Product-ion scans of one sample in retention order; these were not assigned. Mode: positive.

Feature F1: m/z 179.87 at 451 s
m/z	intensità
94.39	216
104.74	385
105.95	194
110.81	189
122.15	132
132.69	87
145.08	169
147.83	201
149.34	376
162.04	590
162.74	718
164.45	198
165.44	999
168.44	176
180.18	50

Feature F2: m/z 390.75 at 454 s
m/z	intensità
112.54	70
148.88	999
165.96	28
166.64	523
180.64	29
260.34	193
277.40	30
278.66	836
319.13	25
380.72	33

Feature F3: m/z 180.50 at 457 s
m/z	intensità
70.32	59
104.71	492
120.78	132
122.76	181
136.68	129
142.14	160
144.69	70
147.68	48
148.78	282
149.46	194
152.58	134
162.54	999
165.68	193
166.49	344
169.17	49
180.61	196

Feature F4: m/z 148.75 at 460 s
m/z	intensità
102.70	36
104.76	33
115.20	20
116.56	999
121.75	43
126.71	20
129.59	75
130.67	212
133.85	126
134.53	514
138.05	41
148.97	220

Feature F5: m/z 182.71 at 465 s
m/z	intensità
126.63	120
154.64	999
167.33	38
182.70	180

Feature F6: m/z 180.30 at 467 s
m/z	intensità
94.89	88
105.15	64
106.99	28
112.89	65
121.73	54
122.76	172
134.48	54
137.59	54
146.73	48
147.61	69
148.37	93
149.27	72
162.66	999
163.84	102
166.39	78

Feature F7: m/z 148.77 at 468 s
m/z	intensità
68.72	77
72.79	116
89.67	21
116.50	999
130.74	181
133.71	47
134.46	404
148.94	309

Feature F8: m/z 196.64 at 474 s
m/z	intensità
112.76	27
136.93	21
160.94	37
163.63	999
164.57	189
168.82	20
178.77	192
181.32	281
196.93	114

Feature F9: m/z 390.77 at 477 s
m/z	intensità
112.07	21
148.87	999
166.64	687
260.30	191
278.66	741

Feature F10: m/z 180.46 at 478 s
m/z	intensità
104.76	34
122.66	111
147.63	129
148.89	347
149.95	65
151.79	31
152.65	67
162.64	999
166.57	89

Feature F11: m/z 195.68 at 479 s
m/z	intensità
148.77	52
162.67	98
163.50	999
166.71	33
176.91	46
180.44	134
181.41	321
195.69	82

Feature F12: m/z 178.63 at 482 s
m/z	intensità
104.70	999
132.72	49
146.75	585
150.22	141
160.93	169
163.98	138
166.54	198
178.91	255

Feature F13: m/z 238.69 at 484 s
m/z	intensità
84.49	136
94.80	143
156.20	35
162.71	999
164.79	145
192.75	301
202.86	54
207.60	131
209.24	54
210.59	51
220.54	168
223.30	178
225.61	151
238.90	42

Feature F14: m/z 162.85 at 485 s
m/z	intensità
88.61	110
100.67	171
104.75	74
106.62	406
116.98	49
117.65	59
118.80	375
121.57	77
124.02	78
126.52	70
130.44	212
131.58	89
133.65	144
134.46	82
144.68	222
148.54	456
162.71	999

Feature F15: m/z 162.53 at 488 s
m/z	intensità
80.89	161
84.79	49
88.78	104
91.12	30
100.36	85
106.67	410
117.48	21
118.63	127
128.59	34
129.56	96
130.60	245
131.36	49
134.53	133
135.76	59
144.88	205
147.45	77
148.33	187
162.69	999

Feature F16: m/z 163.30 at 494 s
m/z	intensità
85.40	56
88.62	114
105.98	157
106.61	999
117.04	187
117.65	105
118.58	364
126.82	98
130.64	381
131.73	343
133.43	454
134.38	60
144.06	37
144.90	91
145.66	193
147.64	226
148.48	400
149.42	291

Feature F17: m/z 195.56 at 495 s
m/z	intensità
133.50	22
162.79	474
163.65	999
165.36	181
166.71	42
177.02	48
177.86	42
179.45	53
180.50	340
181.42	486
195.66	97

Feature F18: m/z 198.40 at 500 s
m/z	intensità
68.69	197
82.66	252
108.83	165
113.88	283
128.70	87
153.00	116
160.28	37
162.73	149
163.55	162
164.80	274
165.54	138
179.73	877
180.60	999
183.29	133
184.54	223
198.71	589

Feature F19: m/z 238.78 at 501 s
m/z	intensità
88.49	28
110.93	136
116.57	107
138.86	72
140.78	56
143.31	48
162.79	999
192.76	243
203.17	24
210.91	60
212.20	28
220.42	158
223.74	92
224.62	43
238.81	217

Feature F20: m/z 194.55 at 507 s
m/z	intensità
63.33	34
148.93	44
152.94	22
160.20	33
161.51	649
162.85	30
164.36	51
166.82	118
176.74	44
178.84	53
179.51	999
185.62	65
194.88	59

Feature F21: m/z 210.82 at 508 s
m/z	intensità
94.81	74
120.46	52
122.78	60
135.68	139
148.80	999
149.76	100
154.56	98
163.69	92
166.80	133
174.96	121
177.62	72
179.38	111
182.92	77
188.02	117
192.03	120
192.90	398
196.52	89
210.83	69

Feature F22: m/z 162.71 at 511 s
m/z	intensità
88.35	66
89.75	54
104.81	33
105.89	124
106.69	50
116.44	256
117.38	20
118.54	342
120.20	76
129.46	46
130.53	27
131.64	70
134.20	27
144.68	332
147.62	100
148.57	25
162.83	999

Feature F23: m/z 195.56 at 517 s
m/z	intensità
103.53	23
134.69	35
158.44	37
162.45	260
163.59	999
176.71	24
178.49	36
180.58	257
181.37	366
186.34	66
193.77	44
195.80	39

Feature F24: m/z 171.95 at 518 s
m/z	intensità
84.38	61
124.44	89
126.81	140
128.78	63
134.91	39
135.95	104
138.99	97
139.61	999
151.71	141
152.62	206
153.63	27
154.64	72
157.57	316
158.53	67
171.57	167

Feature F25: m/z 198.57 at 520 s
m/z	intensità
110.64	103
113.83	115
118.98	235
138.62	187
140.50	83
150.66	285
151.75	84
152.74	124
156.56	215
161.75	222
165.66	140
166.52	405
168.02	285
173.98	104
180.23	999
180.94	211
183.46	351
198.67	496

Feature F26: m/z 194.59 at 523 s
m/z	intensità
124.60	21
134.41	28
148.58	35
151.82	25
160.87	45
161.51	538
162.65	76
176.11	63
176.86	72
179.51	999
180.46	50
194.73	167

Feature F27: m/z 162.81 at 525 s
m/z	intensità
54.72	34
86.68	49
88.67	47
104.89	25
106.70	176
116.76	72
118.64	251
119.47	39
123.51	44
130.44	121
131.44	79
133.71	103
138.66	43
144.96	81
148.39	211
149.62	58
162.66	999

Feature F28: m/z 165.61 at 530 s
m/z	intensità
104.35	106
105.17	48
106.88	21
114.47	42
118.30	35
119.84	79
120.60	41
132.55	895
133.50	130
135.61	51
136.32	70
146.70	125
147.77	44
148.60	138
150.49	999
165.68	284

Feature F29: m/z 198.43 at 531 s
m/z	intensità
104.55	142
155.01	88
160.26	201
161.98	58
165.39	311
166.88	441
168.32	217
170.74	79
172.21	46
179.76	67
180.60	999
184.07	80
198.06	126

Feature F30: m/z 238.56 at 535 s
m/z	intensità
109.90	80
122.84	26
149.05	43
162.70	999
164.85	27
175.76	70
191.70	150
192.75	198
202.42	29
209.64	35
215.48	202
219.79	57
220.60	90

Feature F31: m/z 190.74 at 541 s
m/z	intensità
71.66	228
87.79	297
100.70	191
114.26	181
130.69	148
131.37	127
144.60	50
158.54	410
162.71	173
171.67	182
172.74	726
173.75	171
177.37	248
190.79	999

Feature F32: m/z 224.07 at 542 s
m/z	intensità
161.80	127
165.05	251
177.50	999
180.54	106
184.38	55
190.77	89
191.45	367
194.64	95
205.52	269
206.47	386
209.35	237
223.80	311

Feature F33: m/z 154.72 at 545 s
m/z	intensità
80.80	183
92.70	150
93.74	266
94.81	330
112.93	190
117.35	106
122.24	324
126.67	799
131.45	428
136.71	840
139.49	55
140.50	999
148.37	616
154.58	210

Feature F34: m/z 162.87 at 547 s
m/z	intensità
82.79	39
88.77	65
104.84	37
106.53	159
116.14	74
117.36	31
118.58	70
119.83	22
130.66	175
131.56	170
133.60	32
134.51	73
144.59	62
147.42	75
148.47	88
149.57	280
162.75	999

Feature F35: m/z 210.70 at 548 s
m/z	intensità
82.15	125
94.81	103
96.05	77
108.89	52
148.75	999
150.76	56
164.86	121
166.64	58
170.77	55
174.70	174
178.68	51
182.87	68
192.63	198
195.55	76
196.27	249
208.28	170
210.96	189

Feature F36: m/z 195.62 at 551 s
m/z	intensità
88.63	53
133.05	20
162.61	70
163.56	999
167.22	27
167.86	49
168.48	21
176.62	123
177.95	81
178.70	22
180.40	130
181.43	633
189.25	66

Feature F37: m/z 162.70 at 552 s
m/z	intensità
80.72	79
83.24	54
88.70	58
94.68	78
101.77	69
105.70	35
106.79	385
116.81	119
117.66	57
118.65	396
130.71	252
132.60	46
134.59	30
144.74	134
148.24	415
149.01	30
162.80	999

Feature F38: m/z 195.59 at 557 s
m/z	intensità
88.81	31
119.94	31
135.69	24
150.10	21
161.61	29
162.64	182
163.58	999
166.79	54
179.38	23
180.49	187
181.39	245
195.57	64

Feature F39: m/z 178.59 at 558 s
m/z	intensità
104.75	999
140.52	81
145.70	102
146.81	531
148.25	136
150.21	473
160.54	280
163.30	568
164.42	316
178.84	224

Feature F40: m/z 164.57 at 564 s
m/z	intensità
76.63	49
104.53	108
106.63	76
107.75	56
117.46	151
120.70	136
124.69	85
131.82	723
132.78	713
133.58	512
136.75	105
146.63	66
149.61	999
150.38	861
164.70	192

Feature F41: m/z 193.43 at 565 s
m/z	intensità
58.58	43
72.59	69
116.25	127
131.10	41
134.56	35
146.74	138
147.95	33
149.56	64
160.81	369
161.52	724
175.05	190
178.70	214
179.55	999
193.73	320

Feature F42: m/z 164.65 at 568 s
m/z	intensità
104.43	127
105.75	138
106.73	85
107.82	71
120.68	185
131.58	151
132.64	999
133.44	361
134.57	69
136.51	282
146.79	92
148.76	134
149.63	163
150.55	981
164.59	162

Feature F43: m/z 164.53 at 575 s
m/z	intensità
104.79	129
106.58	52
117.53	87
120.69	147
128.33	78
131.11	88
132.02	433
132.70	777
133.72	113
134.48	98
136.35	100
146.63	72
148.95	133
149.61	533
150.41	999
158.94	63
162.58	105
164.66	186

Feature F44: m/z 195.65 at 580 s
m/z	intensità
132.96	50
162.81	296
163.65	999
167.95	30
176.63	85
177.96	65
179.26	53
180.64	158
181.50	400
193.14	60

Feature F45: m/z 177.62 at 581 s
m/z	intensità
80.75	465
82.60	304
114.41	283
132.19	514
134.97	999
135.63	454
145.51	437
158.57	361
159.51	663
160.44	493
163.14	770
167.32	129

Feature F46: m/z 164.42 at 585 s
m/z	intensità
107.70	92
118.62	165
119.69	130
120.68	192
122.58	123
127.82	73
131.59	420
132.49	658
133.54	586
134.32	127
136.46	79
138.60	88
149.50	999
150.64	464
155.42	196
164.80	350

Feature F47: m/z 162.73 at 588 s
m/z	intensità
88.69	184
89.68	76
100.62	43
104.89	311
106.57	574
116.61	58
118.65	567
129.55	44
130.85	188
133.46	181
134.83	78
144.63	422
147.30	100
148.41	225
162.90	999

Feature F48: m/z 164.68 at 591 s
m/z	intensità
92.44	115
93.60	56
104.69	192
105.61	163
118.84	69
120.74	93
131.60	441
132.56	999
133.58	123
134.28	75
135.13	87
136.87	157
146.35	129
146.96	61
149.49	433
150.41	787
162.95	66
164.90	72

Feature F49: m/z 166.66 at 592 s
m/z	intensità
104.76	392
105.49	253
106.56	104
120.06	157
121.55	238
122.73	306
124.88	127
134.54	635
138.52	245
140.53	52
148.69	935
152.46	539
166.75	999

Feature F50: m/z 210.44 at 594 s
m/z	intensità
148.70	486
154.73	45
163.76	119
164.56	213
167.15	49
168.83	135
177.52	281
183.22	192
191.33	76
192.52	999
193.24	76
195.25	726
210.79	958

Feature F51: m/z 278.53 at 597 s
m/z	intensità
110.43	76
148.77	506
162.69	47
166.64	96
204.66	999
253.83	166
259.02	41
260.16	75
260.87	32
263.45	32
264.44	135

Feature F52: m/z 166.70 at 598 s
m/z	intensità
74.71	255
104.86	542
105.98	318
120.46	86
124.47	76
131.86	55
133.58	474
134.56	592
138.81	172
147.58	107
148.82	976
151.14	793
152.58	189
166.74	999

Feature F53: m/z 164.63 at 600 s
m/z	intensità
90.58	52
104.60	95
107.42	92
117.70	103
119.69	246
120.77	187
131.54	231
132.61	999
133.43	105
134.67	30
136.50	225
138.42	82
146.59	41
149.63	545
150.36	725
164.83	153

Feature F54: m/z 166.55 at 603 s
m/z	intensità
104.78	226
108.65	54
120.10	305
120.82	114
122.64	139
131.86	96
134.64	148
135.52	206
136.76	29
137.42	141
138.72	89
147.89	177
148.70	244
151.13	487
151.93	199
152.54	999
166.71	265

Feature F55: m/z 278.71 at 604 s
m/z	intensità
148.68	431
166.28	113
204.48	999
233.47	23
234.51	135
261.93	213
264.05	236
270.28	32
278.98	228

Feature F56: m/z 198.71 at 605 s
m/z	intensità
67.65	85
68.55	158
82.59	65
106.82	70
110.82	60
136.20	107
142.65	202
151.52	44
152.86	73
156.66	76
162.74	333
165.41	263
166.52	999
170.55	97
180.74	426
181.77	36
184.39	286
198.77	629

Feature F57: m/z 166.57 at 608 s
m/z	intensità
82.68	222
104.84	999
105.66	35
106.88	145
119.81	185
122.69	106
132.51	51
133.70	454
134.67	627
137.94	100
138.56	131
147.18	378
148.75	864
151.06	28
151.84	89
152.59	617
153.42	34
166.93	895

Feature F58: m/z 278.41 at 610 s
m/z	intensità
111.50	194
148.75	411
166.37	322
180.59	148
204.23	999
204.88	179
210.62	332
243.19	267
260.25	912
263.40	549
264.28	198
267.76	746
278.01	581

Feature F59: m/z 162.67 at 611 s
m/z	intensità
85.50	104
88.62	49
100.78	58
101.90	90
103.55	79
104.81	237
105.92	54
106.66	507
116.76	121
118.67	179
129.95	102
130.62	111
131.88	62
134.02	164
144.65	273
148.53	163
162.67	999

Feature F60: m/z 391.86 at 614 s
m/z	intensità
112.37	56
148.87	938
149.96	29
166.64	512
259.44	50
260.27	323
277.18	28
278.61	999
279.69	65

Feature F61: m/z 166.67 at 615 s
m/z	intensità
82.58	389
104.85	293
106.53	77
108.96	57
119.93	810
120.73	47
124.59	265
132.79	97
133.54	261
134.57	275
138.76	399
148.20	785
148.84	939
150.53	31
152.47	999
166.96	411

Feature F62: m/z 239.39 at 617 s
m/z	intensità
88.77	36
104.90	58
117.76	25
162.09	93
162.79	999
163.77	107
192.48	41
204.23	46
206.70	81
207.42	51
209.67	26
220.82	258
224.30	28
225.40	72
239.09	46

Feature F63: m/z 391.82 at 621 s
m/z	intensità
112.32	39
148.88	924
149.75	36
166.65	364
259.69	92
260.53	323
277.54	30
278.62	999
279.58	30

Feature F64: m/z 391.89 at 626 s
m/z	intensità
112.51	39
148.24	49
148.88	965
149.89	25
166.66	550
258.95	27
259.81	94
260.45	354
278.60	999
279.71	58

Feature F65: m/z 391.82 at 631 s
m/z	intensità
112.42	39
148.86	977
149.85	21
162.91	30
166.63	510
259.56	40
260.40	399
278.63	999
279.68	49
338.24	29

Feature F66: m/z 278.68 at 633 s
m/z	intensità
148.80	144
166.54	521
204.54	999
220.82	91
231.79	135
248.61	25
250.76	25
260.43	206
264.38	118
267.55	22
278.74	145

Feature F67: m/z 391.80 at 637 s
m/z	intensità
112.52	42
148.87	959
165.93	36
166.65	483
259.06	36
259.82	85
260.48	334
278.61	999
279.75	25

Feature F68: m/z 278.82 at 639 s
m/z	intensità
146.02	325
148.19	328
148.91	736
166.74	177
192.73	57
204.18	911
204.78	999
216.84	71
218.20	130
222.41	59
232.64	153
246.37	167
250.85	80
260.73	77
261.55	34
264.73	36
278.99	60

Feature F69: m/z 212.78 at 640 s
m/z	intensità
80.96	418
104.90	191
112.50	143
118.77	94
136.38	132
149.97	310
170.72	68
176.80	347
180.40	92
183.87	68
186.54	93
194.92	999
195.73	39
198.40	606
210.53	120
212.89	574

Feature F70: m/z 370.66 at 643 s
m/z	intensità
128.70	176
222.42	112
226.25	140
258.59	64
352.05	229
352.84	179
354.69	999
358.36	34
362.15	96

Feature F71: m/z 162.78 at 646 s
m/z	intensità
74.13	39
88.92	15
100.17	72
106.58	268
116.59	63
118.74	301
130.70	93
131.53	36
133.69	20
134.72	190
135.66	40
144.69	163
148.36	205
149.65	53
162.75	999

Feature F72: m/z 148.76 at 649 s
m/z	intensità
84.87	79
102.34	105
116.51	999
120.11	80
120.97	33
129.71	46
130.69	70
134.38	637
148.86	713

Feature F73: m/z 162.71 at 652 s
m/z	intensità
56.81	81
88.75	94
100.23	26
104.91	67
105.75	231
106.58	347
116.57	34
130.14	122
130.83	279
134.39	70
136.69	44
144.72	289
147.56	88
148.42	418
162.71	999

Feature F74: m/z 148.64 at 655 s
m/z	intensità
58.85	39
84.50	143
101.20	45
104.57	122
112.41	32
115.96	376
116.61	999
120.87	557
129.07	38
129.68	239
130.80	179
134.38	722
141.79	54
148.70	270

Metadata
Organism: Pseudomonas aeruginosa
Mass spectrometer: LCQ Advantage
Sample: treatment: untreated; strain: PA14
Study: Biofilm inhibitor taurolithocholic acid alters colony morphology, specialized metabolism, and virulence of Pseudomonas aeruginosa
Tags: Bile acids, biofilms, taurolithocholic acid
Accession: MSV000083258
